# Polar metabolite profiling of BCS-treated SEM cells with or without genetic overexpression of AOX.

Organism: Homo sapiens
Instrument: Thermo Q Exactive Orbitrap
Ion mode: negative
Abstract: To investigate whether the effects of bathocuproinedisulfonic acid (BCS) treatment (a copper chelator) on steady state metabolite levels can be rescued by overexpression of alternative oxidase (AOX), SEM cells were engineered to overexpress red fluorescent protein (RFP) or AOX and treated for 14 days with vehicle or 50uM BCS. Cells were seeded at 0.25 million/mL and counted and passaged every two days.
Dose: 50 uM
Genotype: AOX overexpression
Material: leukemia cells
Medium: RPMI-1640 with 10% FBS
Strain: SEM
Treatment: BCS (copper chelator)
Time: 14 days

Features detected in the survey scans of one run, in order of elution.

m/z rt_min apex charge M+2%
278.999 10.78 7.3e4 - -
107.999 10.78 5.6e4 - -
220.147 10.78 5.6e4 - -
175.088 10.78 5.2e4 - -
113.036 10.78 5.2e4 - -
168.991 10.81 7.1e5 - -
380.065 10.81 1.5e5 1 -
343.008 10.81 6.4e4 - -
257.981 10.84 5.3e5 - -
197.977 10.84 1.9e5 - -
88.988 10.84 1.6e5 - -
564.965 10.84 7.6e4 - -
259.984 10.84 6.9e4 - -
445.053 10.86 3.5e5 1 -
348.956 10.86 8.2e4 - -
391.033 10.86 6.9e5 1 4
407.028 10.86 4.6e5 1 -
425.038 10.86 3.0e5 - -
349.022 10.86 2.1e5 - -
390.036 10.86 1.8e5 - -
326.974 10.86 1.5e5 - -
389.017 10.86 1.3e5 - -
406.031 10.86 1.0e5 - -
159.103 10.86 7.8e4 - -
249.061 10.86 7.5e4 - -
139.076 10.86 5.1e4 - -
393.012 10.88 1.1e5 - -
143.108 10.89 9.0e5 - -
308.981 10.89 6.2e4 - -
299.044 10.89 5.6e4 - -
377.013 10.91 2.3e5 1 -
328.937 10.91 7.9e4 - -
228.996 10.91 4.7e5 1 -
289.033 10.91 2.7e5 1 -
134.987 10.91 2.0e5 - -
452.991 10.91 1.6e5 1 -
480.982 10.91 1.1e5 - -
197.912 10.91 8.2e4 - -
556.979 10.91 7.0e4 - -
145.123 10.91 6.2e4 - -
228.984 10.91 6.1e4 - -
390.955 10.91 6.1e4 - -
466.987 10.91 5.8e4 - -
519.036 10.91 5.3e4 - -
326.961 10.91 5.1e4 - -
474.973 10.93 8.6e4 - -
602.987 10.93 7.4e4 - -
445.005 10.93 6.5e4 - -
99.009 10.94 5.3e5 1 -
459.001 10.94 4.2e5 1 -
135.024 10.94 3.7e5 - -
112.988 10.94 3.6e5 - -
157.012 10.94 2.8e5 - -
261.948 10.94 2.4e5 - -
310.988 10.94 1.8e5 - -
135.073 10.94 1.8e5 - -
173.118 10.94 8.2e4 - -
93.019 10.94 8.0e4 - -
167.038 10.94 6.8e4 - -
667.023 10.94 6.6e4 - -
452.981 10.94 6.2e4 - -
689.005 10.94 6.2e4 - -
116.080 10.94 5.6e4 - -
422.977 10.96 1.4e5 - -
422.946 10.96 6.4e4 - -
75.009 10.96 1.0e6 - -
286.919 10.96 1.9e5 - -
497.054 10.96 1.0e5 1 -
437.006 10.96 9.4e4 - -
220.147 10.96 8.3e4 - -
223.134 10.96 6.4e4 - -
221.082 10.96 6.2e4 - -
125.061 10.96 6.0e4 - -
217.035 10.96 5.7e4 - -
89.024 10.99 1.0e6 - -
88.988 10.99 2.9e5 - -
209.019 10.99 2.4e5 - -
71.014 10.99 1.8e5 - -
279.052 10.99 1.4e5 - -
307.047 10.99 1.3e5 - -
213.186 10.99 1.3e5 - -
534.969 10.99 8.3e4 - -
423.251 10.99 6.4e4 - -
207.006 10.99 6.3e4 - -
145.087 10.99 5.9e4 - -
125.097 10.99 5.3e4 - -
265.164 10.99 5.2e4 - -
457.995 11.01 9.3e4 - -
208.018 11.01 9.0e5 - -
152.989 11.01 5.5e5 - -
415.037 11.01 3.5e5 1 -
135.022 11.01 1.2e5 - -
438.982 11.01 1.1e5 - -
135.038 11.01 8.2e4 - -
124.023 11.01 7.2e4 - -
795.054 11.01 7.0e4 - -
625.945 11.01 6.4e4 - -
535.035 11.01 6.1e4 - -
135.014 11.01 5.4e4 - -
211.097 11.01 5.2e4 - -
456.993 11.04 6.4e5 - -
351.038 11.04 3.1e5 - -
135.024 11.04 2.9e5 - -
379.033 11.04 2.6e5 - -
423.052 11.04 2.4e5 - -
135.071 11.04 1.9e5 - -
282.020 11.04 1.6e5 - -
182.997 11.04 1.5e5 - -
135.045 11.04 1.2e5 - -
751.965 11.04 1.2e5 - -
72.993 11.04 1.0e5 - -
105.757 11.04 7.4e4 - -
103.040 11.04 6.6e4 - -
201.077 11.04 4.9e4 - -
225.150 11.04 4.9e4 - -
75.009 11.06 1.1e6 - -
143.108 11.06 9.4e5 - -
735.982 11.06 5.1e5 1 21
545.968 11.06 2.9e5 1 -
264.474 11.06 2.2e5 2 -
367.486 11.06 1.1e5 - -
166.040 11.06 9.8e4 - -
563.936 11.06 7.6e4 - -
744.086 11.06 4.9e4 - -
426.021 11.09 8.0e5 - -
134.047 11.09 2.3e5 - -
587.979 11.09 1.8e5 - -
516.973 11.09 1.7e5 2 -
757.968 11.09 1.1e5 - -
90.971 11.09 8.9e4 - -
158.925 11.09 8.7e4 - -
93.019 11.09 7.1e4 - -
112.012 11.09 6.8e4 - -
378.037 11.09 6.3e4 - -
546.502 11.09 6.0e4 2 -
517.972 11.09 5.9e4 - -
227.129 11.09 5.7e4 - -
528.458 11.09 5.2e4 - -
245.039 11.09 4.9e4 - -
78.959 11.12 1.8e5 - -
392.904 11.12 1.6e5 - -
362.041 11.12 9.8e4 - -
549.938 11.12 8.5e4 - -
368.008 11.12 8.4e4 - -
241.144 11.12 7.7e4 - -
88.040 11.12 6.1e4 - -
189.052 11.12 5.9e4 - -
228.205 11.12 5.3e4 - -
402.995 11.14 3.1e5 1 -
573.965 11.14 6.1e4 - -
425.037 11.14 3.1e5 - -
363.038 11.14 3.0e5 1 -
396.960 11.14 2.3e5 - -
257.981 11.14 2.2e5 - -
213.007 11.14 1.4e5 - -
380.064 11.14 1.1e5 - -
424.041 11.14 1.1e5 - -
289.115 11.14 1.0e5 - -
427.025 11.14 9.4e4 - -
350.042 11.14 9.0e4 - -
155.071 11.14 7.7e4 - -
543.936 11.14 6.7e4 - -
346.056 11.14 6.1e4 - -
143.108 11.17 8.7e5 - -
197.978 11.17 1.8e5 - -
175.035 11.17 1.6e5 - -
625.940 11.17 9.5e4 - -
261.966 11.17 6.7e4 - -
362.050 11.17 5.6e4 - -
588.981 11.17 5.1e4 - -
372.003 11.19 1.5e5 1 -
536.068 11.19 6.0e4 - -
92.025 11.19 5.8e4 - -
580.026 11.19 4.9e4 - -
99.009 11.22 4.9e5 - -
241.012 11.22 3.0e5 - -
319.044 11.22 2.2e5 1 -
130.051 11.22 6.9e4 - -
193.008 11.22 6.1e4 - -
122.033 11.22 6.1e4 - -
134.987 11.22 5.9e4 - -
215.092 11.22 5.0e4 - -
100.040 11.22 4.9e4 - -
388.966 11.24 9.8e4 1 -
132.030 11.24 4.0e5 - -
175.036 11.24 3.7e5 - -
128.035 11.24 3.7e5 - -
154.003 11.24 5.1e4 - -
113.036 11.24 5.1e4 - -
134.989 11.27 8.5e4 - -
223.134 11.27 6.1e4 - -
239.003 11.29 8.6e4 - -
197.977 11.32 2.5e5 - -
197.914 11.32 1.1e5 - -
341.073 11.32 8.1e4 - -
81.046 11.32 6.0e4 - -
259.022 11.32 6.0e4 - -
168.082 11.32 5.3e4 - -
123.999 11.35 9.7e5 - -
112.988 11.35 3.7e5 - -
